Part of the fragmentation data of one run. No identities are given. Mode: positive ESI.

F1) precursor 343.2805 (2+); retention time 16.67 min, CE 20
41.0369:24|43.0537:40|45.0331:50|124.9964:48|149.1279:27|156.0153:20|184.0718:100|264.2642:12|326.3379:21|345.2578:18

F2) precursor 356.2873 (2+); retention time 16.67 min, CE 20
41.0379:29|43.0556:24|45.0313:40|55.0534:37|57.0690:64|58.0621:28|60.0804:24|67.0529:30|90.9772:22|184.0709:100

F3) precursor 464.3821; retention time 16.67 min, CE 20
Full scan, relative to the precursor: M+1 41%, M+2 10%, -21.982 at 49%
148.9222:3|156.0744:4|164.0518:1|164.0960:1|177.0464:1|303.2519:4|312.2871:2|387.0829:2|391.1964:5|464.3818:100

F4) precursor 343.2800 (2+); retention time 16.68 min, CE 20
43.0536:34|45.0329:20|55.0542:26|85.0623:23|86.0962:29|184.0680:100|264.2639:100|265.2700:25|283.2384:16|315.2494:47

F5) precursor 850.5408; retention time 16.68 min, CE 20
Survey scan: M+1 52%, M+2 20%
79.0526:48|86.0950:45|146.9794:67|184.0719:100|357.0600:44|599.4905:50|667.5117:52|780.5381:56|781.5456:60|848.5283:52

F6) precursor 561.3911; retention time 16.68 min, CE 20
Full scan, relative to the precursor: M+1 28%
70.9813:6|71.9166:6|76.0174:6|137.1273:7|148.9244:32|156.9319:26|278.7015:7|281.2919:32|371.2850:16|561.3875:100

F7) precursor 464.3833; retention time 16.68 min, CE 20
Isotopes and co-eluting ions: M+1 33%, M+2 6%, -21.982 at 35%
62.9810:8|79.0523:4|95.0459:4|99.8834:1|197.0168:4|377.2292:2|387.0744:3|405.0840:3|412.2738:3|464.3828:100

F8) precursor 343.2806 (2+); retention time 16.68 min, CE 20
55.0294:45|55.0528:61|57.0688:43|69.0689:97|86.0948:58|184.0686:100|185.0758:34|224.1720:54|264.2640:32|265.2676:43

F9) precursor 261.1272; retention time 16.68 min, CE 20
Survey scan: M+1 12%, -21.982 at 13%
51.9389:28|62.9988:5|74.0623:5|80.9374:5|98.1365:5|113.0072:5|116.8453:5|161.0918:23|173.9999:20|261.1245:100

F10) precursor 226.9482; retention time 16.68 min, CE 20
49.8780:22|50.9168:22|54.7583:22|59.0000:22|59.8931:22|61.3727:22|71.2782:22|79.9899:22|90.9770:100|169.9849:90

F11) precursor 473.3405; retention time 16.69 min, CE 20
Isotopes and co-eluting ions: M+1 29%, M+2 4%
57.9160:3|86.0974:19|121.9041:3|128.8319:3|147.8869:3|167.1097:3|240.0921:9|248.8305:14|268.1219:17|473.3394:100

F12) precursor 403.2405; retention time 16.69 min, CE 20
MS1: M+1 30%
79.0539:21|126.0018:37|139.0006:19|157.0091:21|184.0708:100|203.0808:26|319.2183:17|322.1379:15|328.2107:15|403.2379:57

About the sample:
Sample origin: Homo sapiens
Mass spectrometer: Bruker TIMS tof MS
Material: urine
Extract: untreated raw urine
This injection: chromatography: Reversed phase; Bruker Intensity Solo 1.8 C18-2 (2.1 × 100 mm 1.8 μm 90 Å); factor: Metabolite peak Area; sample source: Urine
Dataset: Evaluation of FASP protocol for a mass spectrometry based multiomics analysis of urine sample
